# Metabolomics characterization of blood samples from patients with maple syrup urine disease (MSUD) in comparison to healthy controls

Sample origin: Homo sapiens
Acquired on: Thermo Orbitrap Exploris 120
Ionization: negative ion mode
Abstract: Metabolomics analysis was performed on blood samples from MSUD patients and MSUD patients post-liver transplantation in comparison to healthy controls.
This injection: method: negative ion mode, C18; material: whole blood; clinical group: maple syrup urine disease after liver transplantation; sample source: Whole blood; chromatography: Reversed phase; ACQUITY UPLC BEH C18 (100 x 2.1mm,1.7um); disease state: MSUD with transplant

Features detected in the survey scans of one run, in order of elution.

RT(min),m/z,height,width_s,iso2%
3.25,293.1395,6.7e4,20,-
3.25,777.5913,6.7e4,5,-
3.25,125.9000,4.3e4,6,-
3.25,141.0133,4.2e4,4,-
3.25,255.1966,4.1e4,7,-
3.26,789.6128,4.0e5,19,-
3.26,843.6594,3.0e5,25,-
3.26,761.5167,2.5e5,8,-
3.26,79.3902,1.1e5,10,-
3.26,775.5480,9.8e4,8,-
3.26,171.1391,4.5e4,9,-
3.26,873.7025,4.1e4,2,-
3.26,833.5504,4.6e4,4,-
3.26,620.4639,4.3e4,9,-
3.26,79.5017,4.2e4,6,-
3.27,255.2415,6.4e4,6,-
3.27,283.2742,5.8e4,1,-
3.27,146.9624,4.9e4,18,-
3.27,120.0316,3.4e5,35,-
3.27,708.4820,6.1e4,4,-
3.27,404.2676,5.2e4,5,-
3.27,366.2707,4.7e4,8,-
3.27,239.1289,4.4e4,2,-
3.27,679.5528,1.5e5,11,-
3.27,770.5344,1.2e5,11,-
3.27,885.5691,6.6e4,5,-
3.27,651.4479,6.0e4,5,-
3.27,168.0302,5.4e4,27,-
3.27,736.6098,4.2e4,3,-
3.27,187.0419,4.1e4,3,-
3.28,806.5917,5.8e4,13,-
3.28,288.9943,4.2e4,4,-
3.28,723.4971,2.2e5,7,-
3.28,844.6621,1.6e5,22,-
3.28,854.5922,1.5e5,9,-
3.28,822.5281,6.3e4,13,-
3.28,283.2742,6.2e4,3,-
3.28,201.1133,4.8e4,9,-
3.28,217.0504,4.6e4,9,-
3.29,855.6310,1.3e5,9,-
3.29,845.5670,1.3e5,6,-
3.29,840.6117,4.4e4,8,-
3.29,830.5317,4.3e4,6,-
3.29,797.5147,5.0e4,7,-
3.29,145.0507,4.1e4,2,-
3.30,828.5761,5.0e5,9,-
3.30,653.5365,7.4e4,15,-
3.30,143.0212,6.4e4,26,-
3.30,93.7334,5.4e4,9,-
3.30,881.5189,5.0e4,2,-
3.30,848.6296,4.9e4,6,-
3.30,241.1809,4.4e4,12,-
3.30,161.9136,4.4e4,3,-
3.30,351.3269,4.3e4,4,-
3.31,887.6852,7.4e4,13,-
3.31,187.1340,7.0e4,26,-
3.31,162.0295,5.9e4,6,-
3.31,403.3062,4.2e4,3,-
3.31,791.6178,4.2e4,3,-
3.31,829.5792,2.9e5,9,-
3.31,854.6280,2.3e5,12,-
3.31,802.5953,2.0e5,12,-
3.32,93.6219,1.2e5,10,-
3.32,855.5953,8.3e4,10,-
3.32,724.5195,3.7e5,9,-
3.32,811.5108,1.9e5,5,-
3.32,896.6387,9.2e4,12,-
3.32,818.6475,4.8e4,4,-
3.32,171.0663,4.3e4,2,-
3.32,836.5447,6.0e5,10,-
3.32,755.5840,1.9e5,20,-
3.32,924.5947,1.0e5,10,-
3.32,708.4612,4.5e4,4,-
3.33,804.5171,9.1e4,8,-
3.33,171.0299,5.3e4,18,-
3.33,642.4563,4.6e4,5,-
3.33,810.5074,3.5e5,5,-
3.33,887.5653,2.4e5,9,-
3.33,468.2389,1.3e5,4,-
3.33,481.2467,7.7e4,9,-
3.33,159.0663,4.4e4,5,-
3.34,84.6206,3.7e5,2,-
3.34,725.5220,9.4e4,10,-
3.34,255.2261,8.0e4,8,-
3.34,173.1183,6.0e4,60,-
3.34,116.9345,5.6e4,36,-
3.34,185.0819,4.4e4,11,-
3.34,787.5327,6.3e5,9,-
3.34,837.5480,3.2e5,9,-
3.34,701.5126,1.5e5,12,-
3.34,812.5136,7.9e4,3,-
3.34,878.5914,6.2e4,10,-
3.34,118.0365,4.5e4,9,-
3.35,774.5844,7.2e4,10,-
3.35,780.4821,6.2e4,5,-
3.35,119.0237,5.0e4,10,-
3.35,87.3926,4.3e4,7,-
3.35,760.4922,3.5e5,9,-
3.35,773.5338,8.5e4,9,-
3.35,771.5375,6.8e4,13,-
3.35,83.1703,6.0e4,11,-
3.35,897.6417,5.1e4,11,-
3.36,80.2797,1.5e5,9,-
3.36,745.5225,1.2e5,8,-
3.36,255.1968,4.8e4,3,-
3.36,141.0134,4.4e4,7,-
3.36,893.6107,2.2e5,9,-
3.36,774.5447,1.3e5,13,-
3.36,461.3638,1.1e5,5,-
3.36,702.5159,7.2e4,12,-
3.36,705.5189,4.3e5,5,-
3.36,832.6076,2.9e5,18,-
3.36,521.3849,1.4e5,4,-
3.36,892.6808,9.6e4,35,-
3.36,732.5183,6.2e4,7,-
3.36,80.3911,5.8e4,8,-
3.36,781.4855,4.9e4,2,-
3.37,839.6003,5.1e4,11,-
3.37,731.5346,4.3e5,6,-
3.37,744.5191,2.5e5,8,-
3.37,158.9890,5.2e4,17,-
3.37,832.5712,4.8e4,8,-
3.38,80.9168,7.2e5,2,-
3.38,756.5868,1.1e5,17,-
3.38,283.2747,6.2e4,1,-
3.38,691.5030,6.2e4,5,-
3.38,315.1814,5.5e4,5,-
3.38,156.9909,5.2e5,21,-
3.38,853.6158,1.8e5,9,-
3.38,773.5812,1.6e5,9,-
3.38,255.2416,5.9e4,6,-
3.38,707.5257,5.6e4,4,-
3.38,542.4299,5.3e4,10,-
3.38,793.5588,5.0e4,5,-
3.39,791.5919,6.6e4,8,-
3.39,201.9575,5.1e4,11,-
3.39,758.5573,4.9e4,7,-
3.39,150.0019,4.6e4,9,-
3.39,776.5814,4.5e4,7,-
3.39,226.1279,4.3e4,5,-
3.39,822.5280,4.1e4,4,-
3.39,892.6074,3.7e5,9,-
3.39,395.3895,2.7e5,9,-
3.39,752.5238,1.4e5,7,-
3.39,165.0407,6.7e4,3,-
3.39,830.5717,6.6e4,11,-
3.39,860.5612,6.1e4,9,-
3.39,863.5631,5.2e4,6,-
3.39,239.1289,5.1e4,8,-
3.39,103.0401,4.7e4,13,-
3.39,841.5789,4.4e4,2,-
3.40,84.6206,7.4e5,9,-
3.40,84.7321,3.0e5,5,-
3.40,147.9588,2.3e5,141,-
3.40,737.5369,2.2e5,11,-
3.40,739.5347,7.7e4,9,-
3.40,649.5051,6.9e4,5,-
3.40,730.5032,6.4e4,8,-
3.40,733.5417,5.4e4,5,-
3.40,329.2699,4.9e4,14,-
3.40,541.4264,1.3e5,8,-
3.40,720.6151,6.4e4,11,-
3.40,255.2259,6.0e4,4,-
3.40,765.5938,4.7e4,10,-
3.40,317.2506,4.7e4,24,-
3.40,190.3971,4.6e4,8,-
3.41,753.5276,7.2e4,7,-
3.41,882.5220,6.8e4,4,-
3.41,84.8436,5.7e4,10,-
3.41,860.6022,5.3e4,6,-
3.41,659.5135,5.0e4,8,-
3.41,388.2924,4.1e4,2,-
3.41,687.5427,2.2e5,10,-
3.41,213.1860,4.7e4,4,-
3.41,117.0557,4.4e4,4,-
3.41,765.5602,3.4e5,12,-
3.41,187.0976,9.4e4,14,-
3.41,83.0633,8.1e4,9,-
3.41,211.1340,6.6e4,60,-
3.41,827.5277,6.5e4,5,-
3.41,165.0406,5.3e4,6,-
3.41,159.0663,4.3e4,5,-
3.41,762.6286,4.3e4,1,-
3.42,785.5533,6.5e4,8,-
3.42,255.2423,5.3e4,2,-
3.42,243.1601,4.9e4,1,-
3.42,852.6123,3.5e5,9,-
3.42,299.1492,4.8e4,18,-
3.43,888.5716,1.4e5,15,-
3.43,593.4062,5.1e4,4,-
3.43,764.5906,3.3e5,9,-
3.43,84.7321,3.0e5,5,-
3.43,749.5719,2.2e5,11,-
3.43,784.5502,1.3e5,8,-
3.43,859.5586,9.7e4,10,-
3.43,735.4802,8.8e4,6,-
3.43,719.4657,7.1e4,4,-
3.43,769.5022,7.1e4,4,-
3.43,849.6310,5.9e4,12,-
3.44,78.9189,7.5e5,30,-
